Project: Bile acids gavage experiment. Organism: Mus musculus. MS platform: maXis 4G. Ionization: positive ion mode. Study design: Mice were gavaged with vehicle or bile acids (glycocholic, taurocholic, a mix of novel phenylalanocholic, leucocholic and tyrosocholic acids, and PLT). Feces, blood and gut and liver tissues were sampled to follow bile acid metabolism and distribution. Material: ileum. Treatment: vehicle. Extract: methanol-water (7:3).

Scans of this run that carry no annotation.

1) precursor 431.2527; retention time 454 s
109.1011:3 113.0000:13 119.0864:8 137.0946:20 163.0706:4 165.0909:100 166.0919:16 169.0262:9 179.1056:4 205.1186:3

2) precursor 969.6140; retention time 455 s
106.0510:7 155.0076:10 225.1149:3 242.0354:4 260.0486:7 341.3034:100 342.3054:12 351.2474:4 354.3039:6 421.2698:23 422.2729:5 439.2645:4 508.3006:21 526.3103:46 527.3145:17 548.2985:3 644.0129:4

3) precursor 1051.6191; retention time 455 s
106.0512:10 155.0094:5 260.0500:8 341.3019:61 342.3076:15 421.2648:32 422.2712:9 466.2926:4 471.2538:4 508.2961:33 509.3067:10 510.3034:4 524.3755:6 526.3099:100 527.3149:34 528.3134:9 538.3813:5 570.2675:6

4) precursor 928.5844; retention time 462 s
88.0394:4 106.0501:10 155.0105:8 173.0165:5 242.0355:4 260.0508:9 267.2574:6 337.2733:3 341.3029:100 342.3051:20 343.3051:5 354.2997:7 421.2684:39 422.2800:10 508.3038:19 509.3043:5 526.3114:49 527.3087:9

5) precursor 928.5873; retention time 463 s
106.0504:17 139.0769:3 173.0199:5 186.0179:4 242.0346:4 260.0505:16 341.3037:100 342.3057:23 354.3006:5 355.3029:4 421.2703:31 422.2759:9 508.3061:20 509.3065:7 510.3079:3 526.3101:51 527.3120:8 548.2951:6

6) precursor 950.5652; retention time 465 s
207.9973:10 341.3036:5 342.2998:3 443.2432:3 461.2647:13 548.2934:100 549.2964:24 550.2927:4 570.2692:4

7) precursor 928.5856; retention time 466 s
106.0510:17 155.0109:6 173.0216:5 260.0490:7 337.2740:4 341.3019:100 342.3054:24 354.3014:9 421.2672:37 422.2730:5 508.3001:20 509.3019:5 526.3080:49 527.3127:11 548.2911:18 549.3008:8 570.2817:4 571.2847:5

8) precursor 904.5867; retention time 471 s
106.0499:13 155.0123:8 173.0229:4 260.0532:10 341.3020:100 342.3029:22 354.3013:12 401.2638:9 421.2701:29 422.2777:7 485.2664:4 508.3004:21 509.3029:5 526.3137:51 527.3168:13 528.3116:3 548.2925:10 549.2983:4

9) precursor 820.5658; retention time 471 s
121.1005:4 182.0816:7 183.0811:4 184.0755:3 354.1507:4 372.1626:4 377.2640:8 401.2642:100 402.2693:18 439.2175:4 442.2931:47 443.2902:7

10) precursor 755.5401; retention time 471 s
377.2635:31 378.2668:7 401.2633:100 402.2663:23 403.2695:3

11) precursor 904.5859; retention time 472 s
106.0518:14 207.9937:9 208.9991:7 341.3036:100 342.3075:31 343.3040:7 354.2977:10 374.2576:8 421.2641:15 422.2741:13 443.2501:14 461.2563:11 508.2905:9 509.3000:16 526.3125:42 527.3035:14 548.2971:85 549.2968:17

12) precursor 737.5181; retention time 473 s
184.0719:20 245.2252:21 263.2344:45 264.2377:10 313.0897:7 337.2730:19 338.2742:5 377.2642:45 378.2663:100 379.2719:65 380.2735:23 381.2727:5 383.2386:12 383.7439:6 409.1935:6 411.1998:36 412.2021:11 413.1967:17

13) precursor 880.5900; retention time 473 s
106.0510:11 155.0098:9 173.0174:5 260.0492:5 267.2666:5 341.3032:100 342.3050:23 343.3055:4 354.3011:7 421.2704:30 422.2675:7 508.3005:17 509.3045:7 526.3139:25 527.3114:9

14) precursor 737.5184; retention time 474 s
184.0734:36 245.2248:26 257.0322:8 263.2329:70 264.2356:17 337.2708:27 377.2654:74 378.2672:100 379.2693:97 380.2724:37 383.2030:8 383.2440:16 383.7432:13 384.2404:12 411.1981:43 412.2061:15 413.2036:23 734.5667:10

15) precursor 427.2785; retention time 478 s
85.0293:100 86.0334:11 103.0562:3 109.1047:4 113.0012:14 120.0818:9 144.1014:19 169.0269:6 311.2900:4 313.2741:5 369.3011:6 427.2734:8

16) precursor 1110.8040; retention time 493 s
723.4874:7 780.5509:12 781.5512:6 782.5652:100 783.5677:43 784.5742:12

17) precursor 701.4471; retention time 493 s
184.0723:49 373.2090:100 374.2125:20

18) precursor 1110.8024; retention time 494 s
723.4953:12 780.5497:15 781.5481:7 782.5641:100 783.5631:42 784.5688:14

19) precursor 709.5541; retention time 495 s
353.2644:100 354.2657:20 355.2720:5 379.2796:90 380.2816:20

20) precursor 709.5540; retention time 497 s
351.2297:3 353.2639:100 354.2677:19 379.2798:77 380.2828:20

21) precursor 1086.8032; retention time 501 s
179.1424:5 349.2028:7 350.2137:5 421.2659:7 432.2581:7 467.2599:5 583.3090:5 723.5060:9 725.5085:5 726.4962:5 727.5558:6 733.3918:5 780.5397:9 781.5530:7 782.4869:9 782.5663:100 783.5705:67 784.5700:25

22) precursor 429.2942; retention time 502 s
91.0562:4 103.0524:6 107.0480:4 120.0812:100 121.0834:9 166.0840:13 167.0928:3 429.2925:14

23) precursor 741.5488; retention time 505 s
265.2460:4 379.2795:55 380.2823:100 381.2850:64 382.2886:21 385.2643:7 413.2151:4

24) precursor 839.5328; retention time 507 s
133.1075:4 184.0745:25 185.0813:5 397.2291:4 401.1942:4 420.9572:4 433.2598:4 439.0344:4 479.3064:5 481.3280:5 481.3658:5 482.2831:6 483.2445:100 483.3413:4 484.2509:16 485.2446:8 485.3381:4 531.4268:4

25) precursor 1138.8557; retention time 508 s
184.0728:4 721.4913:4 723.4929:6 724.4780:4 780.5520:16 781.5553:8 782.5619:100 783.4515:4 783.5670:53 784.5797:17 808.5918:4 809.6013:4

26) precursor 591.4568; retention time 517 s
104.1107:3 123.0365:3 137.0988:4 151.0743:6 166.0577:3 177.0571:3 184.0704:4 187.0557:3 245.0827:3 281.2372:3 293.2050:25 302.9481:3 307.3044:3 321.2424:21 322.2466:6 415.3403:3 575.4509:3 591.4565:100

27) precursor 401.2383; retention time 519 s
96.0941:4 103.0563:14 109.1053:3 111.0787:4 120.0812:100 123.0798:7 141.0500:4 149.0547:4 150.0924:4 166.0875:20 207.0541:6

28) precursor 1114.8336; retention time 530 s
113.0639:3 146.9818:5 176.0626:4 184.0708:7 191.1102:3 577.5090:4 723.5005:7 780.4044:3 780.5453:8 782.5697:100 783.4445:3 783.5739:53 784.5746:14

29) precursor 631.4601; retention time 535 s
86.1021:6 93.0680:5 104.1065:11 121.1019:5 139.1103:6 159.0932:6 169.0611:5 225.1132:6 267.1226:11 327.2261:100 328.2268:18 329.2230:7 423.3800:6 441.2548:6 443.2334:6 517.3588:6 569.3614:8 570.3691:12

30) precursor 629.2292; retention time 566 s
123.0429:8 197.0772:4 223.0627:6 224.0615:6 239.0826:6 283.1166:6 285.1256:5 307.2142:5 311.1394:4 321.1243:4 325.0843:5 331.0995:100 332.1049:24 343.0991:44 344.1034:17 355.0677:12 359.0247:7 629.2294:9

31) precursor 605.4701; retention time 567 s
99.0420:8 113.0602:6 181.0905:5 192.1319:5 207.0987:8 216.9227:5 237.1099:8 307.2196:29 308.2227:6 309.0872:5 309.1210:11 321.1186:17 321.2343:28 322.2408:9 518.4142:9 605.4748:100

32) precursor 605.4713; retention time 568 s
179.0824:3 196.0393:3 221.1549:3 241.1104:3 253.0953:3 287.2771:3 307.2215:49 308.2273:5 309.1205:7 321.2328:23 322.2366:3 325.1303:4 333.1961:3 532.4378:3 603.4061:2 605.4699:100

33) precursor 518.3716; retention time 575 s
135.0013:5 249.0676:11 305.1295:30 306.1318:5 361.1898:100 362.1942:27 417.2526:31 418.2569:8 473.3143:12 474.3214:4

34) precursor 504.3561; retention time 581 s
135.0043:7 139.0805:4 141.0929:3 149.0833:3 159.0230:5 167.1003:3 205.0842:4 224.1348:3 235.0511:27 236.0525:7 252.8803:3 291.1105:54 292.1152:12 347.1730:100 348.1743:16 349.1726:4 375.1740:9 403.2396:7

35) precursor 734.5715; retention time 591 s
86.1027:8 184.0723:100 226.9495:10 253.0996:6 272.2523:9 282.2765:56 283.2810:13 300.2823:18 301.2987:8 314.2645:6 344.2649:6 506.5050:7 536.4958:8 554.5099:36 555.5182:15 556.5152:13 572.5272:12 601.4323:7

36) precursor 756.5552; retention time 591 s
123.0434:3 184.0726:100 497.2605:6 756.5638:35

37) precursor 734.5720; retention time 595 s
135.0003:12 184.0720:100 185.0729:12 195.1005:7 223.0933:7 226.9516:14 264.2704:7 265.2477:7 270.9663:7 278.1140:7 282.2640:7 282.2902:10 497.2689:8 531.2709:8 554.5146:22 555.5238:12 572.5159:13 731.5801:8

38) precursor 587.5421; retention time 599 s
109.0616:6 121.1011:6 135.0025:13 177.0918:5 205.0343:6 207.1087:5 207.1353:5 251.0758:5 251.1217:6 313.1101:5 315.0008:7 315.0476:9 352.1390:5 393.1988:5 421.2157:4 453.2316:8 473.3929:5 587.5432:100

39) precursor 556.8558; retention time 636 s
90.9772:53 151.1509:52 153.1265:45 158.9617:88 173.0101:47 179.0714:49 216.9208:83 218.9183:99 226.9529:100 287.0934:52 383.1580:49 437.2417:53 476.3312:53 497.2589:55 498.2723:59 553.6419:52 554.4659:50 555.3139:55

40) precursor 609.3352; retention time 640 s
123.0459:11 135.0043:9 200.9520:17 201.1282:8 219.0300:7 252.2668:7 264.2684:100 265.2787:16 270.9779:19 282.2841:9 283.2274:10 283.2654:7 323.1417:8 327.3333:8 397.1728:8 455.2085:8 493.2691:8 497.2736:10

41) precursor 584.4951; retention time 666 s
89.0607:7 123.0388:10 135.0019:13 173.0703:7 176.0618:14 193.1102:6 209.0758:7 211.0916:6 221.1057:8 226.9466:9 244.9697:6 264.2643:6 299.2959:7 300.3099:8 311.1402:6 481.2853:8 490.3539:6 584.4902:100

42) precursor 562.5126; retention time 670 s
121.1009:8 158.9601:7 161.0264:6 177.0215:5 195.1064:5 221.1140:5 252.2643:15 262.2491:10 264.2651:100 265.2707:16 282.2784:30 298.1265:5 302.0142:5 307.1588:5 357.1331:5 497.2574:23 559.5106:25 560.5094:18

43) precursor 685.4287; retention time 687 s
123.0409:8 147.0086:6 164.0810:8 165.0883:6 181.0815:7 218.0450:5 251.1362:8 267.1237:6 287.0566:5 295.0810:5 311.1404:5 329.1584:5 367.1468:5 371.1657:6 383.1756:6 453.2568:5 546.4921:12 685.4300:100

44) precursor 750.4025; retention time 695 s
101.0585:3 177.0922:4 211.0973:3 226.9528:7 305.2102:3 341.0147:4 341.1156:3 344.0059:4 694.3762:4 708.0719:3 709.3806:100 710.3817:53 711.3809:65 712.3860:18

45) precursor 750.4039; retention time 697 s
270.9763:10 485.2303:3 709.3062:3 709.3784:100 710.2895:6 710.3815:52 711.3773:44 712.3792:9

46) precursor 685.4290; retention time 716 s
162.0561:4 162.9959:4 176.0626:4 177.0763:4 179.1001:4 195.1048:5 210.0625:4 223.0379:5 238.1054:4 266.1391:5 267.0805:5 345.0550:4 361.1263:4 385.2672:4 392.1805:4 395.1983:5 456.2596:4 685.4304:100

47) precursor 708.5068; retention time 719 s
237.1025:6 439.1992:9 440.2052:6 495.2651:83 496.2679:26 551.3259:100 552.3342:20 553.3324:7 607.3871:92 608.3983:34 609.4073:9 610.3867:4 639.4874:14 640.4865:7 663.3821:4 663.4529:64 664.4663:22 665.4544:6

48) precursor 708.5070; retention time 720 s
439.2005:5 495.2608:50 496.2267:3 496.2672:20 497.2643:4 551.3262:86 552.3298:23 553.3405:7 607.3882:100 608.3918:36 609.3984:15 639.4988:3 663.4517:76 664.4559:38 665.4567:6 666.4709:3

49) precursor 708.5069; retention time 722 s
439.2050:9 495.2642:57 496.2659:16 497.2683:3 551.3268:94 552.3294:32 553.3297:7 607.3885:100 608.3928:36 609.3945:10 663.4515:81 664.4562:36 665.4579:11 708.5062:3

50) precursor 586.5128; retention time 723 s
159.0371:7 165.0467:10 205.0513:5 221.1138:5 235.1351:6 393.2151:6 455.3482:5 551.3414:5 586.5154:100

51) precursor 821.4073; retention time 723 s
158.0019:4 158.1620:9 162.0509:6 185.0774:5 401.2390:5 422.0795:5 545.4521:5 586.5139:5 669.4701:4 685.3143:6 685.3718:8 685.4352:100 686.4434:44 687.4338:10 688.4398:6 756.4796:5 783.5242:4 819.5533:7

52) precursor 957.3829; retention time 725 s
90.9778:6 158.9630:18 165.0900:5 226.9497:100 227.9516:8 241.0368:5 292.1520:9 293.1364:24 293.1711:12 294.1378:13 294.9402:8 295.1155:13 295.1486:88 296.1539:15 297.1617:7 312.9007:5 685.4302:11 686.4258:5

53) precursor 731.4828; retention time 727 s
135.0050:5 178.0054:5 180.1069:6 209.0777:5 214.0869:5 235.1685:5 297.1379:11 341.0097:5 344.9569:6 376.1440:6 381.1148:5 529.2596:7 664.5004:6 685.4431:7 686.4332:49 687.4381:100 688.4429:15 728.6341:7

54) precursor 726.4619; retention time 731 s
685.3479:3 685.4329:100 686.4344:45 687.4391:11

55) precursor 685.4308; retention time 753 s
125.0547:5 134.0220:5 137.0568:5 158.9653:6 209.0749:5 239.0906:6 261.1454:4 267.1233:7 295.1546:5 323.1528:10 371.1649:5 439.1112:4 503.3180:5 529.4933:4 615.4385:5 615.4993:9 683.5895:6 685.4335:100

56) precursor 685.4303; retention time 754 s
175.0282:4 176.0518:4 180.0727:5 189.0511:5 209.0830:4 237.1112:4 245.1087:5 277.0924:6 292.1494:5 311.0052:4 325.1634:6 343.2234:4 345.1629:4 393.2154:4 587.5520:4 615.4860:15 616.5046:8 685.4327:100

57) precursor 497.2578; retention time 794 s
90.9789:18 107.9657:4 124.9363:14 156.9631:58 157.9643:4 158.9649:100 159.9688:6 164.9230:4 184.0716:6 191.0160:4 212.9813:11 226.0461:4 226.9511:78 227.9594:7 437.1909:4 465.2330:50 466.2317:26 497.2622:80

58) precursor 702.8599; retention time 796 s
90.9782:4 158.9644:23 226.9492:100 294.9388:7 362.9258:13 430.9132:4 497.2551:10

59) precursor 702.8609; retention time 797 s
158.9655:15 226.9508:100 362.9208:15 430.9167:4 497.2620:6
